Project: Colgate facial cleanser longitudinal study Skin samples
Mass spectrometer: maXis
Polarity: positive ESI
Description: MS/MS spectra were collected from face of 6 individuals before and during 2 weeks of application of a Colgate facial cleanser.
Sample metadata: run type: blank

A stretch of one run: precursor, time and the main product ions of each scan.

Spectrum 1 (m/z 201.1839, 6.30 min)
         m/z    abundance
     201.183          999
     115.083           83
     104.076           79
     183.176           76
     103.077           75
     117.086           74
     125.093           69

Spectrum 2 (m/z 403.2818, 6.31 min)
         m/z    abundance
     403.282          999
     187.023          178
     215.019          118
     159.026           97
     271.080           60
     299.152           46
     160.034           44
     258.050           44
     327.136           43
     233.197           42
     328.158           42
     111.081           40
     135.114           40
     267.185           37
     127.108           35
     137.097           33
     227.176           32
     165.088           30
     243.091           30
     347.219           30
     213.159           29
     289.093           29

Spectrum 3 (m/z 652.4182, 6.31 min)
         m/z    abundance
     184.071          999
     649.447          507
     652.411          501
     650.448          383
     177.114           99
     650.396           92
     199.093           75
     115.077           70
     305.183           60
     435.319           56
     649.337           55
     181.051           54
     232.133           54
     104.105           54
     507.291           54
     272.168           53
     337.100           52
     648.393           52
     315.132           51
     425.244           50
     488.368           50
     423.212           48

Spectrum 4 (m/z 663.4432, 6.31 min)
         m/z    abundance
     245.136          999
     227.126          671
     223.130          596
     313.272          500
     483.367          457
     663.438          411
     475.338          380
     661.404          355
     661.442          327
     314.281          311
     163.111          309
     646.457          258
     661.358          250
     189.108          230
     440.321          202
     208.108          198
     149.128          186
     626.375          186
     615.384          177
     171.100          171
     365.153          171
     221.113          165

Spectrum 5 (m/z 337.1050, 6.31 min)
         m/z    abundance
     337.104          999
     335.223          165
     183.138           77
     308.270           71
     293.206           62
     263.232           60
     235.123           57
     221.117           56
     321.228           56
     109.104           54
     277.219           51
     215.176           39
     245.225           37
     325.211           37
     229.124           35
     290.168           29
     252.771           13

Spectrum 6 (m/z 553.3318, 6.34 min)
         m/z    abundance
     553.338          999
     551.345          270
     133.086          178
     291.195          140
     369.237          128
     267.917          125
     393.224          120
     343.246          113
     277.165          104
     181.120          101
     240.181          101
     291.227          101
     177.111          100
     227.203           97
     151.114           96
      89.057           95
     279.167           88
     207.097           87
     247.214           85
     313.275           85
     156.111           84
     227.159           84

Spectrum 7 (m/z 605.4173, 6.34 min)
         m/z    abundance
     605.417          999
     603.406           85
     269.190           80
     602.362           72
     315.253           66
     603.343           66
     227.112           60
     235.135           60
     209.145           59
     355.254           59
     206.128           59
     215.126           56
     239.087           56
     243.211           56
     433.300           54
     172.112           53
     222.151           53
     563.282           52
     387.250           52
     247.241           51
     293.102           51
     449.218           49

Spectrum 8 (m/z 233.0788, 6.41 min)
         m/z    abundance
     215.175          999

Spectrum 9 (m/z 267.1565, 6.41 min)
         m/z    abundance
     267.156          999
      97.103          246
     231.141          175
     249.216          125

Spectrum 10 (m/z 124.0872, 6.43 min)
         m/z    abundance
     124.091          999
     107.086          129

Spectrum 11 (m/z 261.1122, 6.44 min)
         m/z    abundance
     261.111          999
     107.087          334
     159.138          254
     259.267          197
     243.086          190
     227.163          160
     243.220          140
     122.102           67

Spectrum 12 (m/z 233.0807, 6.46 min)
         m/z    abundance
     233.082          999
     192.959          183
     206.999          165
     191.104          117
